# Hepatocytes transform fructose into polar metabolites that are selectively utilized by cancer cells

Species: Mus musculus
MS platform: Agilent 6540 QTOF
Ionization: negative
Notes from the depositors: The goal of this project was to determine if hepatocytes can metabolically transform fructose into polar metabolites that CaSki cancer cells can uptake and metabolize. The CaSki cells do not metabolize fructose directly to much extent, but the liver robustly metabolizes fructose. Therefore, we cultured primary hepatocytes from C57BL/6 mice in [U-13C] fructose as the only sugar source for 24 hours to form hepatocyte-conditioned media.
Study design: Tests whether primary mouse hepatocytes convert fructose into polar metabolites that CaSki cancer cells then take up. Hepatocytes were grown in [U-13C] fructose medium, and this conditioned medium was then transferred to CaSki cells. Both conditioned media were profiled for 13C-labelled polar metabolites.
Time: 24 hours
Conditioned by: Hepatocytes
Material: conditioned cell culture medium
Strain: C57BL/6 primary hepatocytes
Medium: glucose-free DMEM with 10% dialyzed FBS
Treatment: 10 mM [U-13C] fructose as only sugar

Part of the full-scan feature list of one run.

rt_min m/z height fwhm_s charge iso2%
8.21 277.053 8.0e2 8 - -
8.21 139.009 7.5e2 6 - -
8.21 340.905 6.7e2 6 - -
8.21 189.078 6.6e2 26 - -
8.21 418.183 5.8e2 7 - -
8.23 280.071 1.6e3 55 - -
8.23 552.196 1.6e3 11 - -
8.23 187.085 1.3e3 19 - -
8.23 144.036 1.2e3 14 - -
8.23 182.179 1.1e3 11 - -
8.23 152.055 1.1e3 23 - -
8.23 562.227 9.7e2 12 - -
8.23 135.045 9.2e2 15 - -
8.23 105.936 9.1e2 48 - -
8.23 290.994 7.0e2 31 - -
8.23 257.944 6.8e2 10 - -
8.23 390.993 6.7e2 6 - -
8.23 125.027 6.3e2 18 - -
8.23 311.113 5.8e2 12 - -
8.24 112.987 1.6e3 60 - -
8.24 163.055 1.5e3 27 - -
8.24 145.040 1.4e3 5 - -
8.24 151.053 1.2e3 39 - -
8.24 133.039 1.2e3 15 - -
8.24 275.058 1.2e3 19 - -
8.24 204.054 7.9e2 14 - -
8.24 239.144 7.8e2 11 - -
8.24 463.098 6.1e2 7 - -
8.24 372.986 6.0e2 24 - -
8.26 195.053 1.3e3 10 - -
8.26 361.134 1.2e3 19 - -
8.26 148.055 1.1e3 15 - -
8.26 267.030 6.9e2 10 - -
8.26 119.125 6.5e2 14 - -
8.26 253.058 6.2e2 10 - -
8.26 440.989 5.8e2 8 - -
8.26 279.014 5.6e2 7 - -
8.28 107.038 1.4e3 18 - -
8.28 170.993 9.7e2 8 - -
8.29 132.038 7.6e2 18 - -
8.29 428.840 7.6e2 39 - -
8.31 286.089 1.2e3 12 - -
8.31 62.055 7.9e2 9 - -
8.31 216.833 6.2e2 7 - -
8.33 342.141 8.2e2 18 - -
8.33 95.060 8.1e2 11 - -
8.33 544.974 7.7e2 41 - -
8.33 314.121 7.3e2 27 - -
8.33 196.942 6.3e2 4 - -
8.33 474.242 6.2e2 12 - -
8.33 272.986 5.7e2 18 - -
8.34 360.135 8.8e2 6 - -
8.34 330.904 6.9e2 13 - -
8.36 349.163 1.3e3 9 - -
8.36 220.893 8.5e2 17 - -
8.36 250.074 6.9e2 9 - -
8.36 135.944 6.8e2 11 - -
8.38 117.964 7.8e2 10 - -
8.38 239.140 7.5e2 11 - -
8.39 162.954 1.7e3 39 - -
8.39 338.912 9.9e2 74 - -
8.39 176.846 8.7e2 8 - -
8.39 330.983 5.6e2 14 - -
8.41 147.037 1.1e3 5 - -
8.41 205.059 9.3e2 18 - -
8.41 106.005 8.1e2 70 - -
8.43 230.992 1.0e3 16 - -
8.43 494.979 7.4e2 8 - -
8.44 117.960 1.1e3 15 - -
8.44 280.995 9.4e2 11 - -
8.44 87.014 7.7e2 11 - -
8.44 198.952 6.8e2 9 - -
8.44 257.939 5.8e2 9 - -
8.46 308.107 9.2e2 11 - -
8.46 292.024 8.8e2 8 - -
8.46 330.909 6.6e2 11 - -
8.48 147.040 9.9e2 8 - -
8.49 312.124 1.9e3 11 - -
8.49 259.097 1.1e3 12 - -
8.49 237.126 1.1e3 11 - -
8.49 299.264 8.3e2 5 - -
8.51 309.110 1.6e3 7 - -
8.51 158.044 8.9e2 14 - -
8.53 328.107 1.1e3 12 - -
8.53 126.005 8.4e2 12 - -
8.53 440.982 5.8e2 27 - -
8.54 166.962 1.1e3 13 - -
8.54 214.837 9.5e2 4 - -
8.54 138.946 5.7e2 18 - -
8.54 168.045 5.6e2 9 - -
8.56 230.993 9.2e2 6 - -
8.56 198.064 9.0e2 8 - -
8.56 388.972 9.0e2 24 - -
8.56 196.942 8.3e2 19 - -
8.58 201.071 1.4e3 12 - -
8.58 125.019 1.1e3 12 - -
8.58 195.054 1.1e3 11 - -
8.58 95.062 9.7e2 13 - -
8.59 182.990 1.2e3 30 - -
8.59 158.990 1.0e3 16 - -
8.59 325.092 9.8e2 7 - -
8.59 172.972 9.8e2 13 - -
8.59 488.965 8.0e2 48 - -
8.61 328.105 1.4e3 23 - -
8.61 211.076 7.8e2 10 - -
8.61 477.253 5.7e2 11 - -
8.63 178.844 1.1e3 30 - -
8.63 330.905 6.5e2 9 - -
8.64 162.951 1.2e3 9 - -
8.64 352.172 9.6e2 14 - -
8.64 395.988 7.3e2 29 - -
8.64 326.091 6.1e2 7 - -
8.64 461.900 6.1e2 31 - -
8.64 423.213 6.0e2 20 - -
8.66 479.265 1.6e3 22 - -
8.66 78.963 6.9e2 10 - -
8.68 476.256 1.3e3 19 1 47
8.68 132.870 7.9e2 48 - -
8.68 176.847 6.4e2 15 - -
8.68 259.082 6.0e2 8 - -
8.69 267.056 1.1e3 9 - -
8.69 95.061 9.2e2 13 - -
8.69 189.075 9.1e2 15 - -
8.69 134.868 8.1e2 25 - -
8.69 107.938 6.3e2 11 - -
8.69 196.939 6.2e2 6 - -
8.71 247.074 1.7e3 54 - -
8.71 444.977 1.7e3 35 - -
8.71 98.026 6.8e2 59 - -
8.71 350.873 6.6e2 7 - -
8.71 418.185 5.8e2 19 - -
8.71 348.161 5.6e2 18 - -
8.73 95.982 1.7e3 228 - -
8.73 134.046 1.5e3 20 - -
8.73 144.036 1.4e3 22 - -
8.73 152.057 1.2e3 14 - -
8.73 564.233 1.1e3 10 - -
8.73 72.018 1.1e3 11 - -
8.73 110.047 1.1e3 14 - -
8.73 207.061 9.6e2 17 - -
8.73 391.141 6.8e2 11 - -
8.73 384.107 6.6e2 9 - -
8.73 94.040 6.0e2 12 - -
8.73 60.052 5.8e2 8 - -
8.73 385.120 5.7e2 6 - -
8.74 281.076 1.8e3 16 - -
8.74 121.043 1.8e3 17 - -
8.74 107.037 1.5e3 14 - -
8.74 278.068 1.2e3 18 - -
8.74 494.974 1.1e3 36 - -
8.74 201.044 9.9e2 6 - -
8.74 469.113 8.2e2 18 - -
8.74 340.993 6.4e2 7 - -
8.76 117.038 1.8e3 14 - -
8.76 147.042 1.4e3 10 - -
8.76 285.042 1.2e3 10 - -
8.76 151.054 1.2e3 16 - -
8.76 546.177 1.1e3 9 - -
8.76 158.984 1.1e3 11 - -
8.76 139.007 1.1e3 15 - -
8.76 381.157 9.4e2 12 - -
8.76 150.099 7.1e2 9 - -
8.76 153.058 6.8e2 11 - -
8.76 350.157 6.6e2 6 - -
8.76 437.808 6.2e2 34 - -
8.76 466.107 6.0e2 9 - -
8.76 463.097 5.8e2 7 - -
8.76 393.147 5.7e2 7 - -
8.78 288.053 1.6e3 13 - -
8.78 565.230 1.4e3 11 - -
8.78 287.049 9.3e2 12 - -
8.78 168.994 8.6e2 14 - -
8.78 57.034 7.4e2 42 - -
8.78 377.000 6.7e2 9 - -
8.78 119.128 6.6e2 17 - -
8.78 330.906 5.7e2 6 - -
8.79 222.050 1.2e3 18 - -
8.79 284.037 1.1e3 11 - -
8.79 325.092 1.1e3 15 - -
8.79 392.976 1.0e3 17 - -
8.79 342.146 1.0e3 17 - -
8.79 285.050 9.2e2 12 - -
8.79 399.001 8.3e2 11 - -
8.79 594.969 7.0e2 24 - -
8.81 246.068 1.7e3 19 - -
8.81 117.960 7.9e2 17 - -
8.81 135.948 6.0e2 11 - -
8.83 474.249 1.0e3 18 - -
8.83 187.088 8.1e2 10 - -
8.83 428.843 6.8e2 21 - -
8.84 247.071 1.9e3 8 - -
8.84 110.044 6.6e2 8 - -
8.84 561.881 5.6e2 11 - -
8.86 982.011 1.0e3 17 - -
8.86 129.016 8.6e2 8 - -
8.86 417.194 7.7e2 12 - -
8.86 338.973 6.8e2 28 - -
8.86 390.986 6.5e2 20 - -
8.89 162.951 1.1e3 12 - -
8.89 176.844 6.0e2 16 - -
